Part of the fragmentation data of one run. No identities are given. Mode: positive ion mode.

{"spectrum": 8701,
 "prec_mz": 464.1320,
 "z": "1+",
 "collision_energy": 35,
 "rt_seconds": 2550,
 "masses": [193.0494, 194.0744, 195.0626, 209.0230, 267.2927, 308.2014, 310.0402, 324.9024, 399.1082, 417.3015, 427.8427, 431.2552, 432.4340, 436.9447, 445.2165, 446.3560, 447.0119, 449.2274],
 "heights": [482, 302, 1000, 851, 208, 139, 224, 152, 177, 161, 204, 280, 215, 163, 577, 995, 144, 213]}

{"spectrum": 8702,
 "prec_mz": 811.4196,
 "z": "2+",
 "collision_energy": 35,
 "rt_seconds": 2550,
 "masses": [665.7752, 666.5690, 680.0819, 680.9987, 722.3965, 723.1644, 736.5829, 737.5494, 788.1279, 793.2527, 801.7557, 994.4707, 1065.5232, 1066.6035, 1164.5372, 1165.5303, 1166.6259, 1221.4961],
 "heights": [76, 76, 505, 91, 88, 72, 1000, 220, 204, 86, 56, 48, 79, 43, 168, 112, 39, 83]}

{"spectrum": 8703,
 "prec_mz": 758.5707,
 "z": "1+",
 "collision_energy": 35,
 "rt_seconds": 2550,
 "masses": [348.3582, 441.9825, 444.3506, 478.3552, 496.3922, 500.0941, 502.4051, 516.1219, 517.1372, 518.0782, 612.1483, 646.9509, 709.0801, 711.9179, 727.9165, 740.1135, 741.8176, 742.6157],
 "heights": [155, 189, 154, 661, 389, 139, 991, 729, 574, 1000, 141, 139, 260, 186, 284, 812, 92, 96]}

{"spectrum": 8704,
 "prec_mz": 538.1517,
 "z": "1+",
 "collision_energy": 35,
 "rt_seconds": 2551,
 "masses": [299.2740, 326.2322, 368.1763, 376.8555, 451.4091, 452.3248, 470.1606, 492.4439, 500.4481, 502.1131, 511.2993, 519.4929, 520.4950, 521.3688, 522.9116, 528.3549, 529.6155, 530.2790],
 "heights": [267, 199, 189, 191, 194, 211, 460, 303, 178, 304, 197, 1000, 770, 159, 235, 223, 220, 302]}

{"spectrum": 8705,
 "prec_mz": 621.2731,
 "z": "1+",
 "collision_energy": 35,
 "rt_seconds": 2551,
 "masses": [487.2318, 529.1540, 533.3460, 534.3774, 561.2589, 562.2559, 575.1869, 589.2806, 590.3257, 593.3166, 594.4044],
 "heights": [19, 28, 48, 14, 1000, 188, 11, 106, 18, 296, 61]}

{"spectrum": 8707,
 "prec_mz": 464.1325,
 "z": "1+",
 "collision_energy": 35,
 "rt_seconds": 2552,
 "masses": [193.0416, 194.0636, 194.9556, 195.9663, 207.0615, 209.1025, 225.0726, 308.2200, 309.1762, 357.7731, 390.1940, 401.4057, 418.3120, 440.6717, 442.7427, 445.3542, 446.3447, 449.1442],
 "heights": [391, 164, 1000, 152, 157, 340, 136, 135, 124, 112, 112, 167, 149, 129, 181, 642, 393, 567]}

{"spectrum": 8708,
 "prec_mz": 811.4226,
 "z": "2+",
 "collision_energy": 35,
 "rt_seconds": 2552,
 "masses": [665.8207, 666.5366, 680.0873, 681.0523, 722.6880, 727.7202, 736.5827, 737.5536, 788.1403, 789.0262, 793.1149, 793.8978, 801.7072, 1065.5040, 1164.5068, 1165.5133, 1221.5518, 1222.5861],
 "heights": [99, 64, 438, 84, 141, 40, 1000, 138, 186, 43, 66, 48, 53, 80, 166, 95, 47, 43]}

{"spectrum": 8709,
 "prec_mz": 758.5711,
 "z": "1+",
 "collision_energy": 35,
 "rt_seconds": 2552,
 "masses": [393.2705, 428.9801, 441.9029, 442.8819, 443.8790, 478.2080, 496.4796, 502.3576, 515.9766, 516.8936, 518.0673, 575.5906, 667.4257, 671.5220, 712.4288, 721.8262, 739.9249, 740.5543],
 "heights": [104, 263, 397, 228, 350, 300, 300, 686, 387, 187, 1000, 190, 113, 235, 101, 171, 355, 127]}

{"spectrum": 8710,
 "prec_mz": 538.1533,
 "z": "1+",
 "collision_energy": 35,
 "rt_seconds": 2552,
 "masses": [179.1522, 195.2103, 332.2719, 408.2504, 439.3243, 457.8984, 470.0203, 490.4309, 495.1976, 496.9562, 502.3237, 505.4026, 506.3390, 519.2717, 520.3217, 521.3242, 522.8203, 528.8972],
 "heights": [123, 119, 123, 214, 136, 252, 358, 98, 140, 122, 103, 135, 224, 1000, 553, 180, 246, 174]}

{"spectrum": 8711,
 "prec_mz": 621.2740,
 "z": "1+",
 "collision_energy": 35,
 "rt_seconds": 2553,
 "masses": [487.2722, 529.1840, 533.3581, 561.3049, 562.2880, 589.1958, 590.3104, 593.2717, 594.4093],
 "heights": [24, 27, 44, 1000, 180, 104, 14, 298, 48]}

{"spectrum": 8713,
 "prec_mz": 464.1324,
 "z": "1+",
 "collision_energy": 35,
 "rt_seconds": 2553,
 "masses": [192.9996, 194.1359, 195.0877, 209.1750, 267.2210, 324.2978, 336.0694, 342.0226, 366.2112, 400.3320, 421.1764, 427.3589, 445.3510, 446.3307, 448.1645, 449.0561, 452.6534, 454.4825],
 "heights": [333, 341, 1000, 471, 266, 188, 170, 103, 157, 150, 170, 153, 597, 298, 152, 225, 220, 175]}

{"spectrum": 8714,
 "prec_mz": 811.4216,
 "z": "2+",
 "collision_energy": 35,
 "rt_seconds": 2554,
 "masses": [666.0290, 679.8491, 680.4566, 681.1291, 722.6635, 727.7399, 736.3808, 737.0980, 788.1645, 789.0508, 793.1407, 793.7716, 801.6617, 1065.4410, 1164.5768, 1165.5295, 1221.5250, 1222.6017],
 "heights": [181, 500, 331, 128, 195, 68, 1000, 956, 292, 68, 113, 68, 99, 124, 285, 166, 96, 67]}

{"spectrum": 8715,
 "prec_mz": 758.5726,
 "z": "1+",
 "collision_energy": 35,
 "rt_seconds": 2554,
 "masses": [405.2194, 427.0842, 429.2388, 441.9592, 443.2474, 444.1192, 478.4150, 486.9384, 496.3342, 502.2811, 503.0837, 516.1001, 517.2228, 518.0401, 591.8801, 609.3747, 685.0573, 740.2053],
 "heights": [109, 182, 127, 512, 305, 893, 331, 127, 349, 421, 188, 455, 470, 1000, 154, 109, 129, 670]}

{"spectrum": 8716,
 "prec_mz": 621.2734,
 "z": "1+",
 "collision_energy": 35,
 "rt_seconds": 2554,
 "masses": [487.3367, 529.2654, 533.2724, 534.3924, 561.2673, 562.2548, 589.2022, 590.2886, 593.3179, 594.3004],
 "heights": [15, 22, 38, 12, 1000, 185, 105, 20, 291, 61]}

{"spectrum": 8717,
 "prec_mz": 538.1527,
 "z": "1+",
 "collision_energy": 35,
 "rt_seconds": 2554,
 "masses": [281.1906, 282.1950, 283.2911, 299.3314, 356.2371, 367.9000, 466.2831, 469.9997, 496.7283, 502.2703, 507.3935, 510.8134, 515.2924, 519.3579, 520.3615, 521.2188, 521.9100, 529.0114],
 "heights": [774, 445, 154, 354, 194, 212, 233, 176, 158, 163, 161, 185, 180, 775, 1000, 301, 149, 202]}

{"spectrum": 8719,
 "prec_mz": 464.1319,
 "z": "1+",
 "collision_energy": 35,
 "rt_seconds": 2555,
 "masses": [191.8542, 193.0417, 194.0991, 195.0906, 209.1726, 227.1474, 267.2718, 346.8053, 348.2570, 372.0480, 378.7710, 404.9201, 432.4367, 436.3767, 445.4206, 446.3123, 449.0211, 454.8599],
 "heights": [115, 293, 249, 1000, 350, 125, 256, 135, 110, 172, 288, 306, 100, 116, 979, 388, 525, 378]}

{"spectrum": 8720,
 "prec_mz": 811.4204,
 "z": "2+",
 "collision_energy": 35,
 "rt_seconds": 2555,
 "masses": [308.1502, 666.0659, 680.0814, 680.9119, 722.3561, 723.0339, 727.6392, 736.5723, 737.5171, 787.9924, 788.6612, 793.0340, 793.8687, 1065.5259, 1164.5547, 1165.5464, 1166.6265, 1221.4885],
 "heights": [42, 110, 454, 62, 62, 113, 41, 1000, 190, 172, 85, 57, 50, 73, 147, 125, 44, 57]}

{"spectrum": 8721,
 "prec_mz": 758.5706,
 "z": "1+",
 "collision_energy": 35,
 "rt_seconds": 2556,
 "masses": [347.9797, 413.2372, 427.0781, 442.1543, 443.0452, 444.2301, 445.2029, 478.5119, 496.3422, 501.2058, 502.4509, 516.1373, 517.1427, 518.1694, 573.5904, 599.3392, 621.1041, 740.0073],
 "heights": [212, 211, 205, 583, 218, 153, 172, 277, 741, 159, 454, 604, 470, 1000, 226, 150, 171, 678]}

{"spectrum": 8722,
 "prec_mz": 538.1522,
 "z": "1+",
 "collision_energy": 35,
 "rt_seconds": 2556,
 "masses": [282.3126, 299.2089, 376.8178, 407.3625, 456.9181, 469.8448, 492.3673, 495.8323, 501.3289, 502.3254, 507.2881, 510.4675, 516.7508, 519.3196, 520.2847, 521.4053, 522.9517, 529.6337],
 "heights": [309, 194, 138, 173, 137, 282, 177, 278, 260, 176, 133, 210, 172, 673, 1000, 194, 182, 138]}

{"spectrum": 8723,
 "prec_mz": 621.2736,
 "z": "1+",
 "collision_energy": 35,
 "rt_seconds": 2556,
 "masses": [487.3596, 529.2713, 533.2392, 534.3591, 561.2840, 562.2560, 589.2169, 590.2357, 593.3394, 594.3203],
 "heights": [20, 24, 42, 13, 1000, 192, 99, 23, 291, 51]}

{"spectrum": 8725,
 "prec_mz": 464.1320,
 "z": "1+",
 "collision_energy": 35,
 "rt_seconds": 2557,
 "masses": [193.0155, 195.1147, 208.0168, 209.0730, 210.0910, 211.2449, 213.1264, 227.0386, 361.4132, 383.3275, 435.4391, 445.4630, 446.2917, 447.1589, 449.0961, 454.6946, 456.0866, 461.7834],
 "heights": [461, 1000, 283, 735, 238, 205, 214, 201, 160, 175, 242, 812, 471, 223, 441, 162, 202, 184]}

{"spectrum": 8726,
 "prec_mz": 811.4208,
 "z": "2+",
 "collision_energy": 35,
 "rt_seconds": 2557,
 "masses": [666.0801, 679.8538, 680.5487, 722.6195, 727.8943, 736.5930, 737.5501, 788.1642, 793.1558, 794.0804, 801.7309, 994.4892, 1065.5229, 1066.4956, 1164.5537, 1165.5403, 1221.5914, 1222.6089],
 "heights": [146, 312, 237, 133, 58, 1000, 136, 164, 83, 46, 48, 39, 74, 45, 193, 102, 64, 47]}

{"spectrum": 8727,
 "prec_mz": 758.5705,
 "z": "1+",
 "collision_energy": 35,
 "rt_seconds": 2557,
 "masses": [426.9979, 428.0532, 443.2736, 478.3701, 486.9947, 490.8548, 496.3172, 502.3398, 516.0881, 517.1179, 518.0951, 520.2735, 553.2539, 573.2735, 586.4023, 722.5513, 734.8261, 740.1201],
 "heights": [114, 151, 139, 260, 93, 112, 135, 1000, 327, 153, 543, 150, 174, 119, 151, 106, 95, 347]}

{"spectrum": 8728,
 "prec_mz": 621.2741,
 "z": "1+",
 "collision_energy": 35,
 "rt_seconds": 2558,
 "masses": [487.2614, 529.2127, 533.3701, 561.2695, 562.2521, 589.2602, 590.2404, 593.2985, 594.3333],
 "heights": [17, 20, 56, 1000, 165, 97, 14, 281, 44]}

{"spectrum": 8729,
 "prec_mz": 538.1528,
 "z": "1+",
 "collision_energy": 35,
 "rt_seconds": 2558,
 "masses": [282.3094, 283.1243, 299.3566, 354.8547, 376.9770, 439.2642, 457.9263, 467.0167, 470.0038, 481.7408, 501.7474, 506.1032, 510.3005, 514.6161, 519.2975, 520.3437, 521.2265, 523.1235],
 "heights": [677, 286, 351, 245, 937, 462, 304, 256, 540, 313, 529, 289, 1000, 273, 840, 788, 705, 250]}

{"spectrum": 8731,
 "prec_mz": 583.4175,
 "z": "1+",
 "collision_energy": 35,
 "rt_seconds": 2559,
 "masses": [203.0704, 207.2350, 209.2012, 221.0868, 235.2066, 247.2504, 287.2021, 364.2122, 375.2715, 377.2907, 385.3311, 390.4011, 399.3950, 425.4243, 430.3972, 477.4572, 491.3036, 565.4354],
 "heights": [19, 26, 32, 134, 32, 17, 23, 28, 19, 39, 40, 21, 54, 92, 18, 35, 1000, 128]}

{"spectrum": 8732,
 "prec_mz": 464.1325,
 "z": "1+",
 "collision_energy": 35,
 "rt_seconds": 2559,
 "masses": [193.1454, 193.9742, 195.0748, 208.1194, 209.1526, 228.2781, 265.9223, 351.3743, 361.1608, 382.3595, 385.4301, 399.0291, 433.3758, 445.5214, 446.3867, 447.3417, 448.0720, 449.1765],
 "heights": [189, 184, 1000, 113, 312, 62, 90, 81, 96, 96, 62, 116, 70, 914, 236, 99, 73, 142]}

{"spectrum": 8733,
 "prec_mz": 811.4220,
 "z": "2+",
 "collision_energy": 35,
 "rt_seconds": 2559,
 "masses": [666.1059, 679.8165, 680.5533, 722.6398, 723.5802, 736.3618, 737.0338, 737.9520, 788.1072, 788.9911, 793.3159, 801.7968, 1065.5051, 1066.4800, 1164.5835, 1165.6289, 1221.5831, 1222.6460],
 "heights": [250, 437, 461, 205, 74, 1000, 916, 73, 261, 100, 142, 110, 130, 78, 301, 190, 134, 111]}

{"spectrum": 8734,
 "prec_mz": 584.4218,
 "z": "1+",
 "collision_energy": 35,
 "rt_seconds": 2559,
 "masses": [203.1876, 207.2464, 209.1396, 221.1291, 247.2666, 357.3311, 364.3337, 377.3665, 385.4073, 399.3494, 425.2864, 426.4039, 477.3874, 491.3585, 492.3952, 547.4460, 565.3878, 566.4188],
 "heights": [38, 45, 64, 194, 43, 33, 32, 73, 53, 77, 111, 46, 73, 1000, 430, 31, 222, 79]}

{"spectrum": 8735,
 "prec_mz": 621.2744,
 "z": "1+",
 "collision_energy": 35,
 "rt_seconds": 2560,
 "masses": [487.3071, 529.2725, 533.2863, 534.4392, 561.3004, 562.2377, 589.3093, 590.4294, 593.2955, 594.3666],
 "heights": [18, 24, 50, 15, 1000, 175, 106, 17, 262, 58]}

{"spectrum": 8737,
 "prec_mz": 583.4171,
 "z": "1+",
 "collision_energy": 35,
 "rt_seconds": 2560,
 "masses": [183.2119, 207.1222, 208.9944, 221.1761, 235.2772, 247.2426, 261.2132, 359.3225, 364.2780, 375.3517, 377.2412, 385.4303, 399.3245, 425.3947, 477.3525, 491.3630, 547.4666, 565.3560],
 "heights": [20, 25, 31, 117, 20, 41, 20, 24, 29, 25, 39, 36, 67, 98, 43, 1000, 23, 95]}

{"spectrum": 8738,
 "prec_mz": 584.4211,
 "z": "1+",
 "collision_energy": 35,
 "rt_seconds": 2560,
 "masses": [195.2029, 209.2199, 221.1610, 247.1907, 364.2014, 365.3267, 375.1305, 377.2889, 385.2609, 399.3243, 425.3598, 426.3718, 477.3925, 491.3141, 492.4117, 547.3176, 565.3553, 566.3986],
 "heights": [36, 37, 176, 48, 46, 34, 41, 80, 63, 35, 147, 59, 57, 1000, 615, 43, 257, 76]}

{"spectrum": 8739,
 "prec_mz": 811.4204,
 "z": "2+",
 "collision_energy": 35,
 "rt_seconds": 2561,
 "masses": [666.0629, 680.0831, 681.1037, 722.7399, 727.9277, 736.6147, 737.4752, 787.8237, 788.6204, 793.2706, 801.7635, 1065.5396, 1066.5591, 1164.5525, 1165.5554, 1166.6116, 1221.5674, 1222.6613],
 "heights": [146, 555, 71, 147, 62, 1000, 238, 106, 163, 92, 67, 73, 49, 191, 107, 43, 72, 53]}

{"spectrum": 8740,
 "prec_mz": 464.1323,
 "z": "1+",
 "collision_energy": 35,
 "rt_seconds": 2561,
 "masses": [191.1328, 193.1587, 193.9874, 194.9871, 207.1651, 208.1812, 209.0862, 281.2490, 298.2712, 311.0423, 313.3261, 356.2319, 392.8698, 426.1839, 435.1510, 445.6789, 448.9262, 461.9140],
 "heights": [226, 420, 296, 1000, 212, 230, 958, 179, 290, 185, 305, 352, 259, 247, 267, 850, 383, 168]}

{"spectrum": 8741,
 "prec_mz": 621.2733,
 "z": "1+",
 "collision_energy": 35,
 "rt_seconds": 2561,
 "masses": [487.3307, 529.1807, 533.3077, 534.5104, 561.2530, 562.3335, 589.2709, 590.3527, 593.2613, 594.3468],
 "heights": [24, 23, 51, 13, 1000, 204, 112, 18, 309, 60]}

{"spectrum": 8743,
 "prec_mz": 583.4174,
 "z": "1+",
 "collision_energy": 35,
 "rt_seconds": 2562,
 "masses": [203.1210, 209.1599, 221.1250, 247.1759, 249.2222, 259.3225, 275.2098, 283.1752, 357.3105, 364.3295, 377.1764, 385.2529, 399.2018, 425.3701, 438.4671, 477.2982, 491.3259, 565.4593],
 "heights": [30, 29, 137, 36, 16, 14, 17, 17, 19, 19, 32, 45, 59, 93, 14, 40, 1000, 103]}

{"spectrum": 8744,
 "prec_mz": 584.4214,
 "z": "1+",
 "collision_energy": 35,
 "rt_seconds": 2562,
 "masses": [209.2028, 221.2051, 223.2239, 247.1374, 261.2417, 331.2836, 375.2263, 377.3764, 385.2412, 399.2367, 425.3259, 426.3849, 477.3072, 491.3043, 492.3506, 547.3901, 565.4086, 566.5358],
 "heights": [49, 149, 36, 40, 40, 34, 42, 62, 54, 67, 119, 38, 71, 1000, 456, 34, 210, 79]}

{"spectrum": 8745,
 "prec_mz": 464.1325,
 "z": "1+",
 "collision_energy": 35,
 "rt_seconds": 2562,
 "masses": [195.1584, 195.9750, 209.1508, 221.1750, 291.0116, 324.2203, 335.3470, 407.1203, 408.3877, 422.6956, 427.7271, 430.2200, 432.0146, 445.5000, 446.1947, 448.9066, 460.8662, 462.0097],
 "heights": [1000, 210, 223, 291, 227, 201, 382, 183, 323, 317, 267, 249, 437, 738, 557, 514, 180, 177]}

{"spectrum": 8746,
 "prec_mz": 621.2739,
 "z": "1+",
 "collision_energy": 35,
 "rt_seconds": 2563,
 "masses": [487.2269, 529.2162, 533.3613, 561.2783, 562.2719, 589.2524, 590.3199, 593.2768, 594.3027],
 "heights": [16, 23, 50, 1000, 164, 93, 13, 274, 47]}

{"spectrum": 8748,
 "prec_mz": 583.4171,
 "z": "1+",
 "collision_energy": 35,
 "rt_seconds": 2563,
 "masses": [209.0457, 221.1540, 233.2680, 235.1980, 247.1947, 261.2005, 275.3058, 287.3153, 364.2380, 375.2861, 377.2462, 385.2808, 399.2831, 425.3032, 477.3902, 491.3709, 547.4479, 565.4100],
 "heights": [29, 127, 20, 24, 20, 22, 27, 19, 37, 28, 34, 46, 61, 110, 50, 1000, 19, 111]}

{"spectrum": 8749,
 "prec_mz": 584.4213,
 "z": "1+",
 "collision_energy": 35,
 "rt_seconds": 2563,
 "masses": [209.1333, 221.1540, 235.2211, 247.2525, 248.9601, 364.3080, 375.3932, 377.2957, 385.2706, 399.2933, 425.3195, 426.4267, 477.4032, 491.3665, 492.4492, 547.4052, 565.4183, 566.4225],
 "heights": [57, 159, 35, 31, 35, 39, 48, 96, 37, 70, 107, 42, 55, 1000, 447, 32, 193, 88]}

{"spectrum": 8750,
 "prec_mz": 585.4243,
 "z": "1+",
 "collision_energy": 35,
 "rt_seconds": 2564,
 "masses": [183.0668, 221.2039, 222.2622, 223.2247, 331.2463, 365.3374, 376.3213, 378.2933, 386.3470, 391.3815, 425.4534, 426.3514, 427.3940, 478.2941, 492.3898, 493.3843, 566.3977, 567.4859],
 "heights": [61, 226, 120, 73, 53, 71, 79, 97, 70, 54, 55, 108, 75, 63, 999, 1000, 486, 206]}

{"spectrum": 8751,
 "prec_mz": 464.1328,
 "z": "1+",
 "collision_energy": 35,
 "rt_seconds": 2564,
 "masses": [195.1194, 209.1086, 282.1056, 284.1217, 379.2281, 380.1845, 390.3094, 403.9310, 415.3425, 421.3105, 423.0342, 436.2156, 445.5127, 446.4790, 448.2200, 449.2177, 459.7698, 460.8809],
 "heights": [838, 360, 292, 229, 224, 209, 354, 261, 239, 222, 318, 559, 267, 1000, 495, 666, 368, 301]}

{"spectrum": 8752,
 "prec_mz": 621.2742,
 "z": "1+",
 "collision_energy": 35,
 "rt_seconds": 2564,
 "masses": [487.2814, 529.2233, 533.3029, 534.3840, 561.2692, 562.2804, 589.2440, 590.3337, 593.3121, 594.3943],
 "heights": [19, 23, 49, 12, 1000, 183, 94, 18, 284, 57]}

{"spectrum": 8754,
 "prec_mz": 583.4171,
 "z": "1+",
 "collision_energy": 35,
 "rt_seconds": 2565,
 "masses": [203.2227, 207.1863, 209.2542, 221.1782, 247.2650, 249.1640, 287.2697, 364.3683, 375.4000, 377.2302, 385.2620, 399.4249, 425.3584, 477.4169, 491.3647, 527.5216, 547.5101, 565.5392],
 "heights": [24, 21, 23, 105, 19, 18, 20, 36, 20, 30, 41, 51, 87, 34, 1000, 18, 22, 93]}

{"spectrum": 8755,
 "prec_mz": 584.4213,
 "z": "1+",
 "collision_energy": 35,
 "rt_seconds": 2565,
 "masses": [207.2509, 209.2233, 221.0957, 261.1366, 275.1794, 357.4413, 364.2780, 377.3353, 385.2958, 391.3590, 399.3851, 425.3707, 426.3029, 477.3259, 491.3340, 492.4002, 565.3366, 566.4059],
 "heights": [37, 43, 193, 41, 36, 42, 42, 64, 64, 38, 65, 100, 52, 58, 1000, 430, 217, 89]}

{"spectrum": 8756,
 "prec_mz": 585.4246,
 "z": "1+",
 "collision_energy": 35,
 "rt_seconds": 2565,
 "masses": [195.2321, 221.1968, 222.1466, 365.2978, 376.2894, 378.3959, 386.4144, 400.3677, 425.4807, 426.2657, 427.5081, 478.4120, 491.5596, 492.4078, 493.3747, 548.5175, 566.4349, 567.4614],
 "heights": [53, 212, 118, 52, 52, 95, 68, 61, 50, 96, 55, 94, 187, 1000, 981, 48, 356, 169]}

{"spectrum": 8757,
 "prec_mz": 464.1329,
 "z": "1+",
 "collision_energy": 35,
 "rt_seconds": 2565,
 "masses": [194.0790, 209.1160, 223.0040, 228.1429, 254.1828, 299.0773, 309.2116, 330.0772, 378.0584, 390.2575, 415.2372, 422.8759, 436.0992, 446.2493, 447.2404, 448.0726, 449.2941, 450.1866],
 "heights": [122, 178, 130, 127, 109, 225, 130, 126, 115, 118, 169, 275, 182, 579, 196, 232, 1000, 168]}

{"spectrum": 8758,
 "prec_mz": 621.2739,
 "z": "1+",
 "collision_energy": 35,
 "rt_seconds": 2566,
 "masses": [487.3165, 529.1937, 533.3345, 534.4506, 561.3028, 562.3612, 589.2050, 590.2123, 593.3406, 594.3043],
 "heights": [18, 24, 48, 11, 1000, 212, 103, 26, 294, 61]}

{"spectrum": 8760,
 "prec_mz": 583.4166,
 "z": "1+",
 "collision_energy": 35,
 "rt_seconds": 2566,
 "masses": [201.2472, 203.1182, 207.1929, 209.2474, 221.2054, 223.0415, 247.2818, 364.2629, 375.3021, 377.3202, 385.3484, 399.3364, 425.2853, 477.3752, 491.3353, 509.5082, 547.3908, 565.3472],
 "heights": [21, 20, 25, 35, 116, 19, 24, 24, 25, 43, 40, 55, 93, 38, 1000, 19, 21, 108]}

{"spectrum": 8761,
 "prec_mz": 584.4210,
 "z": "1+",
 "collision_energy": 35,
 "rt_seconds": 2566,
 "masses": [203.2192, 207.1633, 209.2141, 221.1750, 247.1428, 375.2956, 377.2708, 385.2233, 399.3717, 400.3525, 425.2994, 426.2923, 477.3663, 491.3284, 492.3177, 547.4329, 565.3913, 566.4839],
 "heights": [35, 37, 54, 192, 40, 56, 64, 69, 62, 34, 101, 43, 85, 1000, 580, 34, 243, 84]}

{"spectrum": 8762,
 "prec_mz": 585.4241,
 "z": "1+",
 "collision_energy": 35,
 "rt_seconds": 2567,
 "masses": [210.2590, 221.1743, 222.1790, 377.4064, 378.3527, 379.2688, 386.3628, 400.2748, 426.3310, 427.3558, 478.3550, 491.4429, 492.3429, 493.3416, 510.3798, 548.3555, 566.4409, 567.4758],
 "heights": [59, 152, 146, 60, 66, 48, 53, 64, 112, 62, 65, 247, 1000, 935, 68, 70, 316, 168]}

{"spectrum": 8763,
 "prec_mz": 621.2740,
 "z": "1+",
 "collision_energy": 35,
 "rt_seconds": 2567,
 "masses": [487.2577, 529.2421, 533.2910, 561.3097, 562.2897, 589.2000, 590.2180, 593.2914, 594.2662],
 "heights": [15, 16, 49, 1000, 179, 98, 15, 270, 54]}

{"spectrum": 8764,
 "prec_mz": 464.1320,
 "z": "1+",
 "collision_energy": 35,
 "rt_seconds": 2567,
 "masses": [173.1173, 195.1864, 208.2173, 231.7971, 281.0679, 313.3060, 366.1361, 372.1582, 373.3443, 378.9565, 380.4588, 418.1617, 421.0366, 423.3146, 446.0045, 449.2762, 453.0501, 455.7303],
 "heights": [136, 262, 132, 139, 270, 126, 229, 299, 266, 194, 428, 298, 184, 184, 1000, 894, 201, 450]}

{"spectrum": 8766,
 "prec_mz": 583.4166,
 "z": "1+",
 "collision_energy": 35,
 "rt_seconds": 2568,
 "masses": [207.2581, 209.2112, 221.2116, 235.2144, 247.2318, 249.1829, 265.2856, 283.2065, 364.3959, 375.3256, 377.2866, 385.3531, 399.4037, 425.3123, 477.3799, 491.3093, 509.3642, 565.3421],
 "heights": [21, 22, 106, 29, 32, 18, 20, 21, 28, 18, 37, 48, 51, 92, 43, 1000, 24, 119]}

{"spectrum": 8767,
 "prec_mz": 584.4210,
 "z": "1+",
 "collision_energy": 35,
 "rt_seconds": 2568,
 "masses": [209.1552, 221.1545, 275.2413, 287.2838, 331.3223, 364.3995, 365.3605, 377.2913, 385.2975, 399.3028, 400.4246, 425.3217, 426.3969, 477.4033, 491.3540, 492.3979, 565.3594, 566.5014],
 "heights": [38, 189, 36, 37, 34, 44, 34, 47, 61, 59, 35, 123, 51, 62, 1000, 496, 227, 97]}

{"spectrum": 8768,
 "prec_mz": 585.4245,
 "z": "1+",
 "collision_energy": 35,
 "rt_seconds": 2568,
 "masses": [221.2029, 222.1694, 261.2268, 375.4534, 378.3889, 386.3566, 400.3854, 425.1141, 426.3389, 427.3915, 431.4816, 478.3277, 491.3461, 492.3240, 493.3434, 548.4468, 566.3538, 567.4362],
 "heights": [162, 106, 45, 53, 71, 51, 65, 57, 155, 99, 46, 73, 247, 1000, 670, 55, 374, 105]}

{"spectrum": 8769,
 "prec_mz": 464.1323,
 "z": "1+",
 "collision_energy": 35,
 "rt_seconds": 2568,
 "masses": [179.0697, 195.0327, 209.1254, 225.1828, 292.2994, 297.7534, 356.1788, 359.3535, 408.0084, 413.8993, 419.3221, 420.3501, 434.3207, 445.6568, 446.4956, 448.0392, 448.9947, 455.9419],
 "heights": [212, 471, 359, 246, 246, 328, 500, 196, 185, 396, 325, 242, 401, 1000, 439, 676, 826, 358]}

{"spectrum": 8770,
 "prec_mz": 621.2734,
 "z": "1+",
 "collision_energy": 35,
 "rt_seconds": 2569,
 "masses": [487.3205, 529.2059, 533.2903, 534.3094, 561.2897, 562.2552, 589.2449, 590.4042, 593.3227, 594.3797],
 "heights": [16, 24, 46, 12, 1000, 177, 108, 17, 274, 48]}

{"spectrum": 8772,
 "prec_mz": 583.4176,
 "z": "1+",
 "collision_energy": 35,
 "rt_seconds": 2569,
 "masses": [203.1579, 207.1949, 209.2015, 221.2121, 235.1897, 247.2772, 248.9976, 364.3865, 373.4185, 375.2608, 377.3304, 385.4428, 399.3764, 425.3719, 477.4407, 491.3729, 547.3262, 565.4207],
 "heights": [24, 17, 35, 102, 23, 29, 17, 28, 16, 31, 39, 46, 78, 98, 40, 1000, 28, 99]}

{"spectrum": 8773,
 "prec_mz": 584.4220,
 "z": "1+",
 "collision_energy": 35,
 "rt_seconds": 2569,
 "masses": [207.1536, 209.1481, 221.1052, 235.2884, 237.2056, 247.2752, 249.2605, 261.2195, 377.2550, 385.4714, 399.4661, 425.3557, 426.3906, 477.3073, 491.3547, 492.3745, 565.4111, 566.5338],
 "heights": [41, 48, 193, 40, 38, 43, 38, 38, 82, 43, 57, 125, 52, 77, 1000, 536, 215, 83]}

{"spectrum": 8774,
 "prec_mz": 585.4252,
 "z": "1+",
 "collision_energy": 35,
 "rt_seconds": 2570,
 "masses": [208.2337, 221.2415, 222.1941, 377.2543, 378.3905, 386.3546, 391.3273, 400.3640, 425.6867, 426.3687, 427.3313, 478.3687, 491.3317, 492.3542, 493.4663, 548.4244, 566.3692, 567.4193],
 "heights": [65, 201, 122, 60, 125, 67, 62, 81, 64, 100, 73, 65, 169, 1000, 783, 65, 418, 127]}

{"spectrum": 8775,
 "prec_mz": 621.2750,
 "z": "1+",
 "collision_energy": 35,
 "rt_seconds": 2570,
 "masses": [487.1940, 529.2352, 533.3251, 534.3420, 561.2599, 562.3011, 589.2601, 590.2496, 593.2872, 594.3397],
 "heights": [18, 28, 39, 13, 1000, 181, 104, 14, 275, 54]}

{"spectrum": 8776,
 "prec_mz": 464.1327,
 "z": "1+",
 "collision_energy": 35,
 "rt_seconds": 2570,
 "masses": [146.0367, 194.1496, 195.1454, 221.1256, 249.0824, 331.2682, 381.7947, 385.1966, 409.2566, 419.4377, 434.1680, 435.1875, 435.9447, 437.9964, 445.0908, 446.1998, 448.9866, 450.1922],
 "heights": [215, 225, 911, 316, 288, 274, 642, 390, 344, 241, 221, 509, 225, 270, 495, 1000, 400, 222]}

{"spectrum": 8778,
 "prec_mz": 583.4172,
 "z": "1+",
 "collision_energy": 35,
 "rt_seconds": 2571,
 "masses": [203.2541, 207.2215, 209.2085, 221.1488, 235.2516, 261.2075, 357.3328, 359.2186, 364.2236, 377.4221, 385.4096, 399.3987, 425.4222, 430.4531, 477.2863, 491.3624, 547.5363, 565.4289],
 "heights": [22, 24, 38, 130, 23, 19, 19, 20, 21, 21, 28, 49, 108, 21, 27, 1000, 29, 99]}

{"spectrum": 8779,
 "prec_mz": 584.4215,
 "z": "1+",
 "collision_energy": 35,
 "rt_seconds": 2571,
 "masses": [175.0354, 207.1801, 209.1514, 221.0438, 222.1947, 251.2438, 375.3341, 377.3419, 385.2994, 399.3033, 425.3965, 426.3624, 477.3962, 491.3381, 492.3472, 509.3517, 565.4069, 566.4994],
 "heights": [40, 42, 62, 171, 43, 35, 36, 75, 73, 43, 106, 57, 48, 1000, 499, 44, 220, 96]}

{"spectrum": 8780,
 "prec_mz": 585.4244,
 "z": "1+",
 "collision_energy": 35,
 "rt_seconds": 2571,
 "masses": [209.1420, 221.1199, 222.1658, 223.1947, 365.3668, 378.2881, 386.3763, 387.4783, 400.4943, 426.4501, 427.4266, 431.3116, 478.4120, 491.4030, 492.3904, 493.4637, 566.4521, 567.4556],
 "heights": [75, 142, 122, 56, 52, 70, 55, 54, 71, 177, 85, 62, 86, 151, 1000, 852, 416, 175]}

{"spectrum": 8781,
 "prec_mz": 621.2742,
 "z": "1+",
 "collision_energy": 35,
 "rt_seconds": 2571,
 "masses": [487.1883, 529.2211, 533.2922, 534.3564, 561.2670, 562.2526, 589.2858, 590.3865, 593.3027, 594.3052],
 "heights": [13, 23, 53, 10, 1000, 193, 100, 19, 282, 60]}

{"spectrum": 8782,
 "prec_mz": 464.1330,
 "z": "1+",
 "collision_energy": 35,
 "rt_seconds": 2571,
 "masses": [193.1422, 193.9739, 195.1761, 207.1191, 210.9443, 379.2378, 391.2208, 405.3397, 418.9383, 419.8769, 436.3065, 437.9854, 445.3465, 446.5117, 447.9396, 449.3331, 450.2889, 454.8171],
 "heights": [298, 306, 1000, 700, 696, 415, 232, 295, 517, 407, 507, 287, 605, 676, 229, 620, 447, 492]}

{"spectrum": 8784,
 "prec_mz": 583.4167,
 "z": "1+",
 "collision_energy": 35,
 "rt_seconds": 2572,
 "masses": [203.2014, 207.1970, 209.2466, 221.1249, 235.2248, 247.2368, 259.2637, 285.1487, 364.3465, 375.3866, 377.2789, 385.3737, 399.4023, 425.2755, 477.3542, 491.4345, 547.5076, 565.3969],
 "heights": [22, 23, 30, 122, 25, 22, 21, 19, 29, 36, 41, 47, 82, 121, 49, 1000, 27, 104]}

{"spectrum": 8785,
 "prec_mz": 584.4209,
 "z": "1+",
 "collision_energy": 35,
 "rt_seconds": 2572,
 "masses": [207.2101, 221.1346, 235.2919, 247.1776, 364.3445, 375.2932, 377.2847, 385.3375, 399.3140, 425.3275, 426.3391, 477.3351, 491.3411, 492.4005, 509.2938, 547.4522, 565.3395, 566.3894],
 "heights": [47, 153, 36, 43, 36, 39, 89, 56, 75, 116, 43, 59, 1000, 423, 33, 32, 202, 81]}

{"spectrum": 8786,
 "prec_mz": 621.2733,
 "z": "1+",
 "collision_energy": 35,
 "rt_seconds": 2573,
 "masses": [487.3594, 529.3231, 533.3035, 534.3454, 561.3096, 562.3682, 589.2878, 590.3389, 593.3170, 594.3651],
 "heights": [20, 24, 52, 13, 1000, 177, 113, 21, 287, 50]}

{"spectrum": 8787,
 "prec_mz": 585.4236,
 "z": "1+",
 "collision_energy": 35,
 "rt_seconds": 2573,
 "masses": [221.2086, 222.2339, 247.2832, 248.1485, 377.2200, 378.2289, 386.2744, 400.3037, 426.4058, 427.3404, 478.3810, 491.5442, 492.4108, 493.4167, 510.4836, 548.4537, 566.3856, 567.4756],
 "heights": [126, 109, 48, 55, 51, 124, 50, 97, 118, 67, 90, 277, 1000, 533, 70, 76, 348, 143]}

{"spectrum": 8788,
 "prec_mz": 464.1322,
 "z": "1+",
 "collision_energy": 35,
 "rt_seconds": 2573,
 "masses": [193.0726, 194.1535, 195.0891, 208.0103, 209.0708, 209.9285, 219.0164, 316.6702, 343.2272, 371.4294, 403.3385, 404.3777, 434.1055, 435.3730, 445.1755, 446.0931, 447.0854, 449.1053],
 "heights": [309, 224, 1000, 653, 446, 248, 337, 304, 247, 267, 296, 376, 183, 253, 533, 726, 235, 639]}

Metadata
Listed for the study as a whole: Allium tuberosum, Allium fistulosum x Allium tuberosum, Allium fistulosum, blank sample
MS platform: LTQ-FT (Thermo Fisher Scientific)
Sample: organism: Allium tuberosum; cultivar: Kinumidori; tissue: leaf
Dataset: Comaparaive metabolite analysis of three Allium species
